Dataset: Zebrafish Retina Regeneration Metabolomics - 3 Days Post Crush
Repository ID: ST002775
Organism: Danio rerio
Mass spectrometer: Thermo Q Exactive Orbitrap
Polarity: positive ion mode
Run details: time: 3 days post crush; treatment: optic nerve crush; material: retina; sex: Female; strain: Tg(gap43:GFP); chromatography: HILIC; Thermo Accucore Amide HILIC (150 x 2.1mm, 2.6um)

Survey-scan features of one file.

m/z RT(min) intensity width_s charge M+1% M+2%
100.076 2.98 1.6e6 13 - - -
148.112 2.98 5.5e5 43 - - -
147.101 2.98 3.8e5 129 - - -
202.180 2.98 3.3e5 8 - - -
379.248 2.98 2.7e5 7 - - -
143.126 2.98 2.5e5 25 - - -
119.086 2.99 1.0e6 9 - - -
116.144 2.99 6.2e5 28 - - -
127.123 2.99 5.1e5 14 - - -
205.086 2.99 4.8e5 102 - - -
272.150 2.99 4.7e5 6 - - -
836.521 2.99 4.2e5 5 - - -
163.133 2.99 4.2e5 8 - - -
270.315 2.99 4.1e5 39 - - -
162.102 2.99 3.0e5 7 - - -
106.087 2.99 2.8e5 8 - - -
160.108 2.99 2.7e5 9 - - -
277.973 2.99 2.2e5 20 - - -
121.089 2.99 1.9e5 6 - - -
463.041 2.99 1.8e5 18 - - -
185.153 2.99 1.5e5 77 - - -
119.035 3.01 1.5e6 9 - - -
335.006 3.01 1.5e6 19 - - -
274.081 3.01 1.3e6 19 1 17 -
195.099 3.01 1.1e6 22 1 11 -
110.035 3.01 1.0e6 10 - - -
149.117 3.01 5.9e5 13 - - -
789.554 3.01 2.6e5 4 - - -
177.055 3.01 2.4e5 16 - - -
112.051 3.01 2.3e5 13 - - -
72.081 3.01 2.2e5 5 - - -
239.994 3.01 2.1e5 35 - - -
87.726 3.01 2.1e5 27 - - -
300.217 3.01 1.9e5 13 - - -
250.130 3.01 1.8e5 30 - - -
105.034 3.01 1.6e5 45 - - -
175.002 3.03 2.5e6 26 1 6 9
137.063 3.03 9.4e5 6 - - -
104.135 3.03 6.1e5 5 - - -
296.063 3.03 5.8e5 23 - - -
